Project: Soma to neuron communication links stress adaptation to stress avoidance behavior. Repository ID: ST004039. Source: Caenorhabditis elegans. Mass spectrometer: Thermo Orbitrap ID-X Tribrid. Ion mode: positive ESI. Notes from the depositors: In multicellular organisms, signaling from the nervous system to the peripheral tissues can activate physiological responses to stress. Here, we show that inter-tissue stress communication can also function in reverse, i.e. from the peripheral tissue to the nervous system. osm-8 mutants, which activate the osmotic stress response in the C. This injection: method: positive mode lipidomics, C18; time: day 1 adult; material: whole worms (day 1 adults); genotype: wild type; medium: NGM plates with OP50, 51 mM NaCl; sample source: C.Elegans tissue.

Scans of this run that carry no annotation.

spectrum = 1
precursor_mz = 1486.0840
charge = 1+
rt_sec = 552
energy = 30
184.073 | 1000 / 718.536 | 34 / 768.555 | 40
$$$$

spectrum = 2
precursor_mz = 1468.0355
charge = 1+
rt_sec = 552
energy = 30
184.073 | 1000 / 768.555 | 47
$$$$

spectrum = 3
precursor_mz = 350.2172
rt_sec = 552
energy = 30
90.122 | 835 / 241.048 | 935 / 320.817 | 1000 / 330.739 | 937
$$$$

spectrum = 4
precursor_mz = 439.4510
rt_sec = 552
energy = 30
74.885 | 823 / 81.431 | 899 / 121.382 | 967 / 136.511 | 874 / 159.761 | 896
202.252 | 812 / 392.840 | 1000
$$$$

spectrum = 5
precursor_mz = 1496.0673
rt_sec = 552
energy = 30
184.073 | 1000 / 185.077 | 40 / 216.974 | 21 / 595.469 | 40 / 718.541 | 69
778.536 | 53 / 997.286 | 23 / 1027.926 | 27
$$$$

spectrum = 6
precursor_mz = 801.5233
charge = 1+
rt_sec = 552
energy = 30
110.087 | 240 / 113.043 | 235 / 146.981 | 516 / 184.074 | 893 / 185.079 | 244
198.255 | 202 / 518.382 | 217 / 619.468 | 1000 / 743.470 | 274 / 801.524 | 597
$$$$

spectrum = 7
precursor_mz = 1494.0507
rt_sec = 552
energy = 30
184.073 | 1000 / 310.267 | 80 / 471.182 | 86
$$$$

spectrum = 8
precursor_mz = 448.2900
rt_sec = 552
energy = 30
65.994 | 541 / 88.112 | 1000 / 148.989 | 536 / 240.982 | 643
$$$$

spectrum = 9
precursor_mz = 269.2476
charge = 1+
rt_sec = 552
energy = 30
53.671 | 890 / 58.808 | 1000 / 65.790 | 870 / 76.470 | 899 / 95.034 | 822
104.992 | 936 / 109.101 | 965 / 120.429 | 846
$$$$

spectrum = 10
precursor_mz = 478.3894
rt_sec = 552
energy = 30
73.461 | 313 / 88.112 | 1000 / 99.044 | 360 / 173.304 | 304 / 229.984 | 346
288.575 | 347
$$$$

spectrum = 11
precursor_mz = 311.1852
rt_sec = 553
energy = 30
114.570 | 874 / 123.406 | 1000 / 164.016 | 785 / 180.744 | 820
$$$$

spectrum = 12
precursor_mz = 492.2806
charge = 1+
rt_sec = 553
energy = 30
75.803 | 1000 / 91.871 | 972
$$$$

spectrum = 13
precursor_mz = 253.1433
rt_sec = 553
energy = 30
53.499 | 873 / 140.662 | 993 / 155.231 | 1000 / 162.070 | 875
$$$$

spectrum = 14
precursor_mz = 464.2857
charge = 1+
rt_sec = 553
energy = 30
114.357 | 797 / 132.550 | 892 / 192.231 | 888 / 304.989 | 1000
$$$$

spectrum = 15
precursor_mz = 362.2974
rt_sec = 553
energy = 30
88.677 | 625 / 99.044 | 1000 / 125.524 | 611 / 128.323 | 622 / 164.199 | 680
188.482 | 600 / 222.736 | 719 / 237.235 | 605 / 334.606 | 728
$$$$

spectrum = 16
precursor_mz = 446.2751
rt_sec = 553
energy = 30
88.112 | 957 / 94.809 | 1000 / 109.425 | 896 / 116.380 | 906 / 243.456 | 946
247.808 | 892 / 295.828 | 954
$$$$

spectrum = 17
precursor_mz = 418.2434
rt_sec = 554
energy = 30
67.058 | 1000 / 70.059 | 822 / 113.104 | 840 / 215.773 | 783
$$$$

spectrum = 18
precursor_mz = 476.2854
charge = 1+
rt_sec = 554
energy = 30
63.930 | 1000 / 83.764 | 826 / 87.664 | 933 / 125.304 | 871 / 141.039 | 821
146.001 | 860
$$$$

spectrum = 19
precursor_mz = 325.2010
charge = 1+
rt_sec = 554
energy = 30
63.548 | 1000 / 98.662 | 936
$$$$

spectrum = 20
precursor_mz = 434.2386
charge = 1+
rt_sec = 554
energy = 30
50.418 | 807 / 53.572 | 882 / 57.171 | 930 / 69.667 | 811 / 84.966 | 930
151.904 | 887 / 228.152 | 1000
$$$$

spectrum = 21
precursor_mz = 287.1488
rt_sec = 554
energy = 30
55.591 | 1000 / 60.710 | 872 / 60.897 | 830 / 193.610 | 857 / 244.000 | 852
$$$$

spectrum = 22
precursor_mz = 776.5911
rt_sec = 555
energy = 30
184.073 | 1000 / 238.419 | 54 / 718.531 | 93
$$$$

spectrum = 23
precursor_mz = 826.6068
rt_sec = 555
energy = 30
184.073 | 1000 / 438.474 | 31 / 463.672 | 29 / 504.120 | 30
$$$$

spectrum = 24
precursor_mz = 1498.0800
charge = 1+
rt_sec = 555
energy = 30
184.073 | 1000 / 185.076 | 20 / 317.751 | 20 / 718.544 | 26 / 780.540 | 27
$$$$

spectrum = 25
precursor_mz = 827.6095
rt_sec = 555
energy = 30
146.982 | 605 / 151.957 | 37 / 184.073 | 676 / 185.077 | 65 / 318.027 | 34
623.501 | 108 / 645.485 | 1000 / 645.612 | 71 / 720.964 | 41 / 769.475 | 282
$$$$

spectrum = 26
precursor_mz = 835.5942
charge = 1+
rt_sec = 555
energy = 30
125.000 | 33 / 184.073 | 1000 / 185.076 | 295 / 186.078 | 171 / 609.486 | 32
$$$$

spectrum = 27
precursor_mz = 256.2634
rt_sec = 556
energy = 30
71.733 | 212 / 87.262 | 246 / 88.310 | 260 / 134.836 | 219 / 159.763 | 269
256.264 | 1000
$$$$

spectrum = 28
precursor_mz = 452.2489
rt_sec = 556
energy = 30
51.680 | 696 / 52.522 | 622 / 66.209 | 627 / 89.060 | 1000 / 132.387 | 605
157.462 | 519 / 206.887 | 731 / 266.375 | 571 / 355.410 | 557
$$$$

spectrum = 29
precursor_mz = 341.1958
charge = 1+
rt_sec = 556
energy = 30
60.906 | 989 / 61.181 | 1000 / 92.559 | 904 / 96.755 | 891 / 145.765 | 889
157.530 | 886
$$$$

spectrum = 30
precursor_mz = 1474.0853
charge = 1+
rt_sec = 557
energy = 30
174.784 | 57 / 184.073 | 1000 / 311.450 | 59 / 454.333 | 58
$$$$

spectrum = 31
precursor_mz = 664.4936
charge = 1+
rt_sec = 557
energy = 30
72.449 | 1000 / 87.909 | 743 / 92.689 | 909 / 95.606 | 865 / 123.474 | 827
211.682 | 879 / 281.220 | 861
$$$$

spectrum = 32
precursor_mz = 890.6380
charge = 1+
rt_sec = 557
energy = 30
184.052 | 40 / 184.073 | 1000 / 185.076 | 24 / 384.676 | 20 / 832.592 | 49
$$$$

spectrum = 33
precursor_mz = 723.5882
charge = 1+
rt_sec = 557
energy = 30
128.889 | 309 / 143.901 | 330 / 234.099 | 325 / 340.320 | 929 / 723.591 | 1000
$$$$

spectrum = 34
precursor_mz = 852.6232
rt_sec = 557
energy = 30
179.354 | 74 / 184.073 | 1000
$$$$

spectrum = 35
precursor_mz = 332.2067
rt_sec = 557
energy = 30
71.376 | 758 / 103.194 | 950 / 105.353 | 828 / 133.356 | 871 / 142.934 | 860
169.085 | 1000 / 201.540 | 833 / 311.367 | 848
$$$$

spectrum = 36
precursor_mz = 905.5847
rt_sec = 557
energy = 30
98.944 | 912 / 102.702 | 717 / 111.453 | 771 / 113.731 | 805 / 155.629 | 847
171.050 | 872 / 234.626 | 931 / 341.306 | 1000
$$$$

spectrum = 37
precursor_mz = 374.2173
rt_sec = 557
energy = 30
96.693 | 1000 / 121.205 | 835 / 127.164 | 843
$$$$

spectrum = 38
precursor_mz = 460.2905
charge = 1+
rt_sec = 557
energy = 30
57.232 | 448 / 64.674 | 517 / 75.690 | 623 / 89.739 | 412 / 119.086 | 449
159.065 | 1000 / 167.466 | 428 / 204.301 | 459 / 279.030 | 449
$$$$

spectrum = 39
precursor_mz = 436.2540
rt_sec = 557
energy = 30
71.085 | 563 / 74.007 | 512 / 149.024 | 1000 / 192.049 | 429 / 316.217 | 390
$$$$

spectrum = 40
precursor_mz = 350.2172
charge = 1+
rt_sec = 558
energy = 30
65.690 | 810 / 67.374 | 762 / 67.604 | 815 / 74.360 | 830 / 75.900 | 1000
94.029 | 854 / 101.110 | 842
$$$$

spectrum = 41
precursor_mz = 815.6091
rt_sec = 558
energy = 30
146.982 | 271 / 173.937 | 117 / 184.073 | 1000 / 633.483 | 381 / 659.790 | 137
779.376 | 158
$$$$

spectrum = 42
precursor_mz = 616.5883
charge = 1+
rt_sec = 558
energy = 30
75.599 | 861 / 84.561 | 871 / 118.227 | 853 / 119.994 | 777 / 160.362 | 1000
170.362 | 936 / 297.281 | 868 / 361.745 | 872
$$$$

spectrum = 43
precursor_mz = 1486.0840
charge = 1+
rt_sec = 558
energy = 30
184.073 | 1000 / 306.729 | 29 / 402.757 | 31 / 732.681 | 28
$$$$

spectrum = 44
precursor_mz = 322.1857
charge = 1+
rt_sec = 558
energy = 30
94.771 | 828 / 129.787 | 887 / 153.757 | 1000 / 235.755 | 839
$$$$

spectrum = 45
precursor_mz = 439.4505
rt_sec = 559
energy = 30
152.057 | 807 / 163.179 | 838 / 193.106 | 995 / 381.379 | 1000
$$$$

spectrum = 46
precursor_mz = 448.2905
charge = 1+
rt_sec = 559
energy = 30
61.148 | 432 / 88.112 | 1000 / 198.349 | 504 / 227.044 | 446 / 401.691 | 454
$$$$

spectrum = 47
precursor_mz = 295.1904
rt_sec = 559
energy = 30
95.993 | 883 / 125.931 | 927 / 159.118 | 1000 / 250.025 | 944
$$$$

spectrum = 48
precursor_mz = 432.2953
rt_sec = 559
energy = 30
77.098 | 900 / 87.331 | 948 / 91.941 | 984 / 238.336 | 1000
$$$$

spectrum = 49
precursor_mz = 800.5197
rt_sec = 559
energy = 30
112.285 | 297 / 140.392 | 292 / 184.074 | 1000 / 308.069 | 297
$$$$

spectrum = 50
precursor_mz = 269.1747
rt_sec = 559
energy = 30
58.506 | 976 / 59.074 | 959 / 60.674 | 987 / 126.597 | 1000
$$$$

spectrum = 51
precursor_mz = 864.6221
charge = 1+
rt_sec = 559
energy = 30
184.073 | 1000 / 806.568 | 51
$$$$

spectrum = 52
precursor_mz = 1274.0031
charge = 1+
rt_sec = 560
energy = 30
137.632 | 89 / 184.073 | 1000 / 251.043 | 83 / 263.336 | 105
$$$$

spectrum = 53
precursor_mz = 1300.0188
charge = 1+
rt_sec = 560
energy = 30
138.079 | 131 / 184.074 | 1000 / 198.937 | 171 / 227.898 | 149 / 1142.797 | 142
$$$$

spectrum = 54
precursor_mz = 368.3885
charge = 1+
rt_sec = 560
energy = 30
68.206 | 209 / 100.112 | 1000 / 118.588 | 253 / 139.146 | 225 / 145.209 | 221
239.451 | 276
$$$$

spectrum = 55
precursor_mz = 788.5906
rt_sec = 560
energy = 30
184.073 | 1000 / 445.332 | 127 / 548.016 | 117 / 570.770 | 126
$$$$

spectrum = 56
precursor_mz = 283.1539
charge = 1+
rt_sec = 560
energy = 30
73.566 | 901 / 79.744 | 913 / 95.092 | 941 / 96.709 | 1000 / 134.436 | 971
156.529 | 872 / 179.175 | 949
$$$$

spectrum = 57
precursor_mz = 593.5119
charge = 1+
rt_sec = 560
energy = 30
72.998 | 173 / 87.622 | 145 / 94.784 | 162 / 125.202 | 141 / 593.511 | 1000
$$$$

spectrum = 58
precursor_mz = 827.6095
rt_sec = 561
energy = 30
95.085 | 36 / 107.085 | 28 / 146.982 | 629 / 184.073 | 516 / 185.078 | 67
339.290 | 40 / 467.250 | 32 / 623.503 | 119 / 645.485 | 1000 / 769.473 | 274
$$$$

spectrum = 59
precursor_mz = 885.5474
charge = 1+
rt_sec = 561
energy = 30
184.073 | 1000 / 288.190 | 144 / 300.014 | 175 / 341.305 | 562 / 625.520 | 538
$$$$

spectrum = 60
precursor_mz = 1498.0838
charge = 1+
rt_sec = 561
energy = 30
184.073 | 1000 / 185.077 | 26 / 730.542 | 42 / 768.550 | 60
$$$$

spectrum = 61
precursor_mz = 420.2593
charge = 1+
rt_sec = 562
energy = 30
61.467 | 916 / 77.352 | 1000 / 79.632 | 867 / 87.110 | 917 / 259.252 | 917
$$$$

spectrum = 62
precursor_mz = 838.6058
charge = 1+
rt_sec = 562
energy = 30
184.073 | 1000 / 211.907 | 37 / 526.506 | 38 / 745.025 | 37 / 791.117 | 43
$$$$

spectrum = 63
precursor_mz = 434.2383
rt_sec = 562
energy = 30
71.164 | 858 / 76.751 | 826 / 95.725 | 746 / 142.634 | 1000 / 173.519 | 840
252.645 | 801
$$$$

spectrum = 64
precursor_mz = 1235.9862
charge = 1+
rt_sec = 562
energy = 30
184.074 | 1000 / 340.223 | 168 / 417.747 | 182
$$$$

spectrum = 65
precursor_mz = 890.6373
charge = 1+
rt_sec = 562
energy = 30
146.586 | 39 / 183.614 | 41 / 184.073 | 1000 / 267.564 | 42 / 832.592 | 44
$$$$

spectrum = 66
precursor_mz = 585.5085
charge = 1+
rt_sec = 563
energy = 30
83.049 | 209 / 95.049 | 186 / 113.060 | 1000 / 173.080 | 343
$$$$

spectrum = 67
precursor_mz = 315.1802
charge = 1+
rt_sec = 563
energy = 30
58.387 | 842 / 122.959 | 1000 / 159.309 | 852 / 231.511 | 788 / 242.728 | 851
$$$$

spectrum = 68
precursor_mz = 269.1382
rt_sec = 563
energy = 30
84.473 | 1000 / 88.435 | 968 / 139.882 | 993
$$$$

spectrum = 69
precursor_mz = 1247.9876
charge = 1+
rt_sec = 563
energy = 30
184.073 | 1000 / 244.749 | 312 / 263.103 | 285 / 294.953 | 312 / 403.797 | 280
926.516 | 279
$$$$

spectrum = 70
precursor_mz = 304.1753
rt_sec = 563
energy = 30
53.407 | 907 / 63.973 | 979 / 82.171 | 896 / 151.915 | 851 / 166.367 | 987
283.273 | 1000
$$$$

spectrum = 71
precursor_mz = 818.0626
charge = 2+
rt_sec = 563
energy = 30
184.073 | 1000 / 524.309 | 20 / 634.491 | 46 / 645.487 | 34 / 646.491 | 20
758.479 | 20
$$$$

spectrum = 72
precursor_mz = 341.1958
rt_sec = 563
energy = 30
132.120 | 1000 / 186.226 | 825 / 298.351 | 927
$$$$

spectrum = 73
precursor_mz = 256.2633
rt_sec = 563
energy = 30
94.084 | 244 / 256.263 | 1000
$$$$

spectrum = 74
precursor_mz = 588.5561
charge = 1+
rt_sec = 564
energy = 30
82.290 | 873 / 91.462 | 829 / 95.819 | 870 / 106.289 | 826 / 195.746 | 1000
$$$$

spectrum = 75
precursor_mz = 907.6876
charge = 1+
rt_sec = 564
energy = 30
184.074 | 1000 / 359.014 | 299 / 393.295 | 253 / 424.928 | 294 / 503.386 | 260
903.986 | 245
$$$$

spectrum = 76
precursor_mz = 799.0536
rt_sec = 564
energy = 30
86.059 | 71 / 86.096 | 174 / 110.049 | 67 / 125.000 | 67 / 146.982 | 121
184.073 | 1000 / 185.076 | 105 / 186.078 | 113 / 607.462 | 72 / 608.474 | 79
$$$$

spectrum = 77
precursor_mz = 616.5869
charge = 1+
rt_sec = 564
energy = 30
378.406 | 1000 / 483.852 | 859 / 492.804 | 938
$$$$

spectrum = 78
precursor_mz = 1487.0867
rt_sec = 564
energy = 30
184.073 | 1000 / 185.078 | 63 / 243.882 | 51 / 246.083 | 62 / 322.950 | 49
602.126 | 53 / 1008.805 | 54
$$$$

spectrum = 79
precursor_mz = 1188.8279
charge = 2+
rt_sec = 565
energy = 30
184.073 | 1000 / 336.445 | 143 / 353.312 | 143 / 358.870 | 143 / 394.872 | 141
502.126 | 161 / 524.324 | 179 / 581.395 | 166 / 1043.236 | 154
$$$$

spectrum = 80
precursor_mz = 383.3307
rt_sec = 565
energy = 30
104.716 | 246 / 186.994 | 293 / 212.394 | 284 / 317.360 | 292 / 383.330 | 1000
$$$$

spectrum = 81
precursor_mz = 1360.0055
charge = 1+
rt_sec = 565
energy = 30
184.074 | 1000 / 244.927 | 450 / 286.894 | 429 / 1356.426 | 446
$$$$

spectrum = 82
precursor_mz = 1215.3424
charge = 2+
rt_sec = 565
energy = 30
184.074 | 1000 / 235.475 | 537 / 268.076 | 599 / 451.855 | 520 / 540.775 | 522
1649.328 | 685
$$$$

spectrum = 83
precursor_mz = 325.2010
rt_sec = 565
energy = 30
61.757 | 914 / 61.878 | 1000 / 65.224 | 852 / 66.463 | 852 / 72.663 | 958
87.387 | 814 / 131.360 | 845 / 175.808 | 954 / 190.837 | 940 / 203.069 | 891
$$$$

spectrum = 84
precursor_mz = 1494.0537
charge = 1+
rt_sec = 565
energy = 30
184.073 | 1000 / 224.272 | 72 / 346.029 | 68 / 552.349 | 81 / 1254.812 | 90
$$$$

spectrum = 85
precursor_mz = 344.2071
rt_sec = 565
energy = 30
89.154 | 980 / 171.413 | 930 / 175.484 | 933 / 311.807 | 1000
$$$$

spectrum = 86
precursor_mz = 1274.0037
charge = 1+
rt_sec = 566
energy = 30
136.070 | 301 / 184.074 | 1000 / 282.330 | 330 / 341.801 | 365 / 417.838 | 287
974.209 | 422
$$$$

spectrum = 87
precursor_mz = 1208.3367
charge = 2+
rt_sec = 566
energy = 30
184.073 | 1000 / 524.309 | 153 / 619.466 | 150 / 645.487 | 150 / 828.545 | 120
1297.260 | 107
$$$$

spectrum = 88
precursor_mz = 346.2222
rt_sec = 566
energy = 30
90.016 | 978 / 122.511 | 940 / 300.373 | 1000
$$$$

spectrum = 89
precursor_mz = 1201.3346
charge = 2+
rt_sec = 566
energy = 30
177.911 | 120 / 184.073 | 1000 / 234.133 | 99 / 262.015 | 110 / 448.972 | 114
645.483 | 203 / 828.548 | 150
$$$$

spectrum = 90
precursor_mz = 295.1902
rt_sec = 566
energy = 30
58.807 | 1000 / 61.323 | 849 / 76.207 | 765 / 87.942 | 843 / 124.313 | 923
260.340 | 883 / 293.654 | 911
$$$$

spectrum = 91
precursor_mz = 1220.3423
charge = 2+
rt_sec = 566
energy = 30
184.073 | 1000 / 504.348 | 135 / 524.315 | 149 / 645.485 | 335 / 646.487 | 84
769.477 | 178 / 806.565 | 148 / 828.546 | 194 / 829.556 | 105 / 1072.607 | 81
$$$$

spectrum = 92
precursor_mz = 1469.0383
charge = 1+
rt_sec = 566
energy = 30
184.073 | 1000 / 259.071 | 200 / 269.147 | 231 / 900.333 | 222
$$$$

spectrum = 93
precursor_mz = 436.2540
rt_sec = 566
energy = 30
57.400 | 819 / 63.245 | 771 / 65.884 | 911 / 84.291 | 1000 / 90.161 | 859
139.224 | 901
$$$$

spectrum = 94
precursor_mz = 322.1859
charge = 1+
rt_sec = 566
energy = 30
50.210 | 741 / 85.777 | 781 / 89.931 | 1000 / 112.253 | 831
$$$$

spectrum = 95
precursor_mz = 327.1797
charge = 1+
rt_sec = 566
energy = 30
65.048 | 895 / 130.045 | 1000 / 314.320 | 961 / 317.667 | 947
$$$$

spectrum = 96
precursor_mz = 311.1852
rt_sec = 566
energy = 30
56.117 | 821 / 57.182 | 946 / 71.831 | 949 / 86.613 | 903 / 144.394 | 832
165.092 | 854 / 185.930 | 1000 / 268.618 | 924
$$$$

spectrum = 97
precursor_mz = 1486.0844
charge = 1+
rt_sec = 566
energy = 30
184.073 | 1000 / 225.029 | 69 / 317.727 | 82 / 614.163 | 99 / 1413.389 | 102
$$$$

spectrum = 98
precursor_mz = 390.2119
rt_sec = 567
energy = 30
64.953 | 244 / 149.023 | 1000 / 222.116 | 264 / 331.310 | 250
$$$$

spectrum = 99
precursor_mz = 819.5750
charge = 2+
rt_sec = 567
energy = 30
184.073 | 1000 / 185.077 | 126 / 195.421 | 24 / 243.816 | 24 / 386.219 | 25
432.884 | 29 / 555.266 | 29
$$$$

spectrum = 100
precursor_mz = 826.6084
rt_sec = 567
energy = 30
101.555 | 117 / 105.972 | 117 / 123.514 | 118 / 184.073 | 1000 / 238.566 | 118
$$$$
